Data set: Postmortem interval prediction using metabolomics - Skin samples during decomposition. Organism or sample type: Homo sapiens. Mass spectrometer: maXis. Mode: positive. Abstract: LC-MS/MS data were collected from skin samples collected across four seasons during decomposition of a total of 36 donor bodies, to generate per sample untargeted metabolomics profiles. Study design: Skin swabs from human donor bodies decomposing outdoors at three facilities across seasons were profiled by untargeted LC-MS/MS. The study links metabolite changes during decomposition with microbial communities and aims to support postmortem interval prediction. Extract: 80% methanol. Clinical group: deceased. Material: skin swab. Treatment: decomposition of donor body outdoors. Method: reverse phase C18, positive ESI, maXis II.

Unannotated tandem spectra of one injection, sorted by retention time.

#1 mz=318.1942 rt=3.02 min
intense (33-100%): [133.088 89.059 177.113]
moderate (8-33%): [221.131 283.174 150.066 239.150 177.086 309.196 149.064]
faint (0-8%): [265.160 199.125 240.159 155.098 151.094 131.075 195.121 175.092 107.067 167.071 112.075 231.035 80.054 266.173 146.100 178.101 134.087 168.109]

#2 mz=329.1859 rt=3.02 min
intense (33-100%): [89.061 133.084]
moderate (8-33%): [166.089 177.113 283.176 144.055 188.101 221.130 188.085 163.070 327.167 209.121 188.062 210.111 261.129 209.101 327.210]
faint (0-8%): [107.073 144.079 193.127 283.084 291.131 311.235 307.158 134.092 241.013 276.130 175.052]

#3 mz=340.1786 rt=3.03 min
intense (33-100%): [340.179]
moderate (8-33%): [338.112]
faint (0-8%): [321.178 163.074 209.063 193.052 105.073 87.010 181.061 105.038 178.066 329.194 89.059 239.058 330.210 338.188 271.749 274.209 338.172 181.032 305.136 306.173 322.167 126.095 197.029 217.157 226.067 161.095]

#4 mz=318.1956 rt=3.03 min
intense (33-100%): [133.087 89.061 177.111 149.060]
moderate (8-33%): [167.040 225.186 172.950 108.062 164.109 183.091 279.067 301.152 299.148 245.101 283.128 178.116 221.118 300.172 115.031 248.097 109.103 268.077 302.167 127.116 316.684 125.067 177.047 193.090]

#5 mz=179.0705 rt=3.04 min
intense (33-100%): [179.073]
moderate (8-33%): [161.065 133.068]
faint (0-8%): [105.035 150.069 161.027 175.028 147.033 91.062]

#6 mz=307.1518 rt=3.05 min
intense (33-100%): [307.152]
faint (0-8%): [290.155 305.086 291.177 267.059 273.129 105.034 235.057 289.120 275.693 212.998 305.130 145.042 167.073 85.026 155.042 223.115 287.092 195.014 271.122 192.148 195.096 270.027 97.908 275.061 163.063 221.135 287.034]

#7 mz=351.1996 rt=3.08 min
intense (33-100%): [89.061 133.088 177.113]
moderate (8-33%): [188.100 166.091 283.179 134.093 349.153 349.170 210.119 239.130 221.139 227.047]
faint (0-8%): [167.071 90.062 239.150 331.154 107.072 347.123 344.729 184.043 333.111]

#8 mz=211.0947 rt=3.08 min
intense (33-100%): [211.093]
moderate (8-33%): [149.059]
faint (0-8%): [105.032 150.060 178.060 177.044 165.093 181.044 193.114 148.974 114.979 193.076 209.078 182.083]

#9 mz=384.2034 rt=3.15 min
intense (33-100%): [178.113 89.062 133.093 382.195 133.074 365.212 188.101 177.112 267.118 329.116 235.097 382.166 263.145 263.078 332.112 381.674 327.204 209.013 188.999 89.047 151.067 375.217 223.096 331.223 150.073 221.138 227.088 365.275]

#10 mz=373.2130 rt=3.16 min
intense (33-100%): [133.084 89.060 177.110 166.090]
moderate (8-33%): [211.167 210.162 133.106 188.111 353.201 134.090 125.065 371.225 164.101 176.090 96.054 175.098 107.047 139.080 221.132 371.177 283.153 109.103 233.037 145.045 209.143 261.139 327.108 221.074]

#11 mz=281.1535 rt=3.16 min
intense (33-100%): [107.048 187.113]
moderate (8-33%): [268.098 147.077 133.050 83.052 159.001 183.077 225.048 161.102 162.100 145.061 173.102 147.056 181.183 207.037 209.052 173.058 143.101 169.103 160.005 245.189 116.990 171.129 176.999 188.111 195.013 97.062]

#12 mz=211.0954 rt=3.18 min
intense (33-100%): [149.058 211.092]
moderate (8-33%): [197.000 105.025 175.106 104.980 150.064 175.142 153.076 106.030]
faint (0-8%): [149.026 193.161 193.117 209.054]

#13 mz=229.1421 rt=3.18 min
intense (33-100%): [229.142]
moderate (8-33%): [109.037 105.035 213.135 212.099 163.943 178.050 211.077 205.948 207.048 165.089 211.101 210.109]
faint (0-8%): [189.050]

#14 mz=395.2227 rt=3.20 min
intense (33-100%): [133.087 89.061 393.186]
moderate (8-33%): [89.052 177.112 188.099 239.156 144.079 151.044 217.092 233.081 177.079 178.116 283.176 107.027 210.120 181.075 193.006 237.084 221.135 167.115 178.070 295.166 274.105 310.042 175.063 211.097 261.120]

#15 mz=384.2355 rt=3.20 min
intense (33-100%): [133.086 89.059 177.111]
moderate (8-33%): [239.145 221.144 366.246 375.114 382.181 203.077 255.142 181.108 199.134 129.084 365.222 195.086 151.092 195.105 338.084 314.040 364.254 177.074 268.083 353.212 382.147 367.195 185.088 157.092 119.081]

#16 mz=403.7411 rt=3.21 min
intense (33-100%): [177.114 89.060 118.086 142.095 167.101 386.214 231.080 337.098 133.057 191.099 233.086 289.148 361.239 375.121 378.154 133.085 337.204 347.172 299.097 305.170]
moderate (8-33%): [365.156 349.121 391.211 131.054 137.057 337.151 189.039 233.064]

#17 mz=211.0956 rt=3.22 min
intense (33-100%): [211.093 149.061 105.034]
moderate (8-33%): [193.118 150.062 99.050 151.070 162.002 94.073 175.140 192.100 97.096 95.087 157.070]
faint (0-8%): [94.033 164.104 135.086 179.074 139.043 157.004]

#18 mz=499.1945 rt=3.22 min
intense (33-100%): [499.192]
moderate (8-33%): [214.147 337.095 291.123]
faint (0-8%): [497.322 496.248 338.099 233.088 232.059 497.135 337.062 223.107 204.074 215.140 263.112 339.068 198.146 338.033 149.096 235.090 443.223 89.058 108.047 348.132 225.144 269.079 425.275 291.939]

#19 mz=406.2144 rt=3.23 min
intense (33-100%): [89.062 133.086 406.210 177.110 131.074 221.141 227.073 137.063]
moderate (8-33%): [233.083 124.973 382.710 289.103 177.017 404.076 363.206 301.111 163.066 178.122 255.065 354.125 359.148 251.126 397.247 338.949 385.090 286.096 219.036 349.126]

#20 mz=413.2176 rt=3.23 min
intense (33-100%): [393.230 116.076 177.112 133.085 411.201 406.251 89.058 239.118 279.189 199.121 283.173 271.071 253.146 233.041 257.103 231.053 269.123 263.078 202.048 233.157 267.136 385.124 252.152 316.207 307.091 333.196 147.062 411.156]

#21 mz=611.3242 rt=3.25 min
intense (33-100%): [611.320]
moderate (8-33%): [401.131 233.080 271.089 402.131 523.269]
faint (0-8%): [265.152 519.307 233.044 417.075 399.076 243.091 336.058 143.071 185.083 421.201 379.214 433.146 81.035 317.083 352.982 575.251 234.087 401.235 287.063 588.175 325.195 357.253]

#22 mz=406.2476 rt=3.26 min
intense (33-100%): [133.088 89.060 233.080 177.113]
moderate (8-33%): [164.107 243.147 142.097 300.101 105.033 389.197 397.236 225.074 307.157 388.185 169.095 217.026 175.041 219.063 244.142 289.058 103.055 90.059 155.105 163.038 234.089 311.085 361.185 353.217]

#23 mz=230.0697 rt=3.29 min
intense (33-100%): [105.034 215.024 230.071 197.014 179.002 160.994 150.067]
moderate (8-33%): [149.062 181.037 212.095 106.037 207.060 164.984 225.069 145.021 216.025 118.994 107.038 128.120 163.030 212.064 181.006]
faint (0-8%): [102.989 212.177 100.995 214.984 211.121 102.904]

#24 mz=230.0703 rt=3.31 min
intense (33-100%): [230.072 149.056 150.069 105.035 212.104 179.003]
moderate (8-33%): [106.025 211.127 225.057 211.019 184.174 196.973 153.087 197.007 123.076 167.143 196.134 213.095 105.008 83.049 164.033 183.136 194.126 198.011 215.028 181.045 201.083 160.988]

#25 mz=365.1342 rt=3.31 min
intense (33-100%): [365.134]
faint (0-8%): [349.171 363.179 95.052 349.206 233.086 194.079 198.851 251.120 137.097 195.019 273.089 277.080 197.008 207.053 165.060 296.092 207.135 237.116 275.209 249.128 304.159 335.096 215.094 219.136 246.075 321.043 185.097]

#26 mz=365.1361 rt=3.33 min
intense (33-100%): [365.136]
faint (0-8%): [251.138 363.153 309.167 87.049 251.117 161.134 167.068 194.148 349.197 285.194 181.086 328.197 106.037 249.151 293.123 258.773 329.151 219.094 139.074 295.125 285.064 317.157 284.130 305.137 181.038 225.111 175.076]

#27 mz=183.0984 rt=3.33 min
intense (33-100%): [183.100]
moderate (8-33%): [107.087 95.020 106.936 159.959 84.962 123.118 160.965 178.792]
faint (0-8%): [165.068 165.102]

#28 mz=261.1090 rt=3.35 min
intense (33-100%): [261.107]
moderate (8-33%): [243.161 187.132 244.153]
faint (0-8%): [189.111 225.152 243.012 137.104 124.048 123.087 207.133 189.049 146.099 227.120 179.145 259.150 159.040 123.108]

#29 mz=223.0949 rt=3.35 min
intense (33-100%): [223.092]
moderate (8-33%): [105.035 206.985 205.131 165.082]
faint (0-8%): [171.076 207.104 123.082]

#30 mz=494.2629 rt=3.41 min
intense (33-100%): [133.089 89.060 371.104 283.146 227.070 279.124 249.153 193.037 89.043 271.095 399.216 281.191 302.994 399.115 417.101 267.141 233.062 337.095 443.199 237.025 355.080 491.206 373.205]
moderate (8-33%): [226.093 277.098 191.018 414.053 376.051]

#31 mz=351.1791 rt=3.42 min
intense (33-100%): [235.094 349.186]
moderate (8-33%): [307.152 333.202 277.081 105.041 149.062 317.187 249.071 277.109 293.140 127.110 169.066 191.055 236.089 170.149]
faint (0-8%): [212.981 307.030 183.209 348.997 309.040 235.007 251.016 166.046 135.074 251.116 185.078 217.158]

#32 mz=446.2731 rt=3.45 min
intense (33-100%): [446.270]
moderate (8-33%): [234.081 233.084]
faint (0-8%): [111.082 235.053 149.062 233.020 265.137 97.029 345.147 133.087 307.106 428.168 313.104 429.230 373.215 128.082 148.016 261.105 165.059 251.091 319.102 190.101 429.158 246.075 428.119 229.045 231.123]

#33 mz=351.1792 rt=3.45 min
intense (33-100%): [349.171]
moderate (8-33%): [293.139 333.136 109.065 198.152 269.097 349.044 209.120 263.130 203.119 182.050 349.010 333.185 333.164 229.145 303.070 291.097 293.071 324.018 295.180 309.167 346.399 333.079 349.092 335.180 249.194 283.150 331.200]

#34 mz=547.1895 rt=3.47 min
intense (33-100%): [337.103]
moderate (8-33%): [338.107 233.075]
faint (0-8%): [234.082]

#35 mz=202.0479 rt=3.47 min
intense (33-100%): [202.050]
moderate (8-33%): [183.143]
faint (0-8%): [173.044 197.999 183.058]

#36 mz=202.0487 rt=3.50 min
intense (33-100%): [202.046]
moderate (8-33%): [121.093 139.119 95.083 155.038 185.096 157.073 183.135 139.033 178.998 191.062]
faint (0-8%): [149.087]

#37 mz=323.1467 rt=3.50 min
intense (33-100%): [321.173 289.139 275.129 307.194 321.140 160.957 80.954 321.047 318.073 97.062 195.185 198.189 265.080 175.085 125.088 265.111 225.087]
moderate (8-33%): [207.081 99.078 255.094 245.233 139.116 277.018 215.128 259.184 287.070 295.186 239.087]

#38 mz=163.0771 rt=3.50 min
intense (33-100%): [163.077]
moderate (8-33%): [107.072 105.034 122.019 139.982 89.062]

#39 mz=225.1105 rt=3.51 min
intense (33-100%): [225.107]
faint (0-8%): [179.109 167.110 127.037 104.996 93.074 162.101 209.153 171.083 171.126 127.068 198.121 139.121 155.017]

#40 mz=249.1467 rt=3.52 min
intense (33-100%): [249.143]
moderate (8-33%): [166.940 190.054 105.033 175.123 162.998 166.000 193.086]
faint (0-8%): [181.974 213.149 181.114 219.052]

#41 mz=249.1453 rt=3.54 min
intense (33-100%): [249.145]
moderate (8-33%): [125.097]
faint (0-8%): [167.070 175.104 189.028 183.137 241.052 215.025 232.127 247.111 187.057 112.890]

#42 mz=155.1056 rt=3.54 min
intense (33-100%): [155.109 109.100]
moderate (8-33%): [95.083 119.083 95.051 137.058 113.957 93.066 96.079 111.081 99.058]
faint (0-8%): [137.094]

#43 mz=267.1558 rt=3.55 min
intense (33-100%): [267.155]
moderate (8-33%): [209.119 205.081 225.033 249.154 177.098 250.109]
faint (0-8%): [101.895 143.079 251.205 159.079 189.091 232.009 163.032 123.110 207.069 212.990 261.089 231.167]

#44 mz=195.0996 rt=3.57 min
intense (33-100%): [195.099]
moderate (8-33%): [179.074 179.113 163.029]

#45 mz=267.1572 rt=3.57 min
intense (33-100%): [267.155]
moderate (8-33%): [193.090 85.078 175.072 249.199]
faint (0-8%): [151.075 249.121 180.143 173.133 123.034 133.080 265.175 251.200 247.088 209.110 128.117 226.090]

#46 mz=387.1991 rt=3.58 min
intense (33-100%): [387.197]
moderate (8-33%): [133.086]
faint (0-8%): [177.127 107.072 310.141 111.049 353.229 339.230 263.086 207.144 222.088 187.085 259.030 257.077 369.162 350.076 313.028 149.052 251.124 199.031 226.042 312.149 96.049 337.193 343.235 350.162 123.049 359.238]

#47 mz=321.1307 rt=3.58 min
intense (33-100%): [321.129]
moderate (8-33%): [199.091 319.238 319.087]
faint (0-8%): [234.743 211.095 255.074 262.116 299.077 247.077 306.179 122.997 249.127 275.119 221.081 207.187 197.015 203.011 191.070 211.121 279.142 284.160 297.002 294.873 319.137 273.049 303.268 319.193]

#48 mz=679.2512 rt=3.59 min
intense (33-100%): [365.134 337.105]
moderate (8-33%): [366.133 338.114]
faint (0-8%): [237.118 365.193 195.111 97.071 367.203]

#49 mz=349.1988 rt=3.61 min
intense (33-100%): [349.201]
faint (0-8%): [279.055 98.987 87.043 347.183 331.182 168.078 145.069 165.054 101.065 99.069 166.094 307.193 285.078 211.059 347.138 296.143 273.089 333.176 322.069 211.122 324.057 269.176 210.073 190.963 239.095 252.857 284.947]

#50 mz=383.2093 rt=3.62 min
intense (33-100%): [123.045 381.196 105.074 101.062 98.984 225.115 226.109 381.108 172.951 233.166 129.094 284.167 360.237 80.025 327.187 175.105 323.154 256.918]
moderate (8-33%): [161.064 207.061 103.043 209.147 381.242 167.071 332.174 168.028 167.042 234.079]

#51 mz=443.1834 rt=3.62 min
intense (33-100%): [233.086]
moderate (8-33%): [441.217 234.090]
faint (0-8%): [251.092 233.033 233.005 274.125]
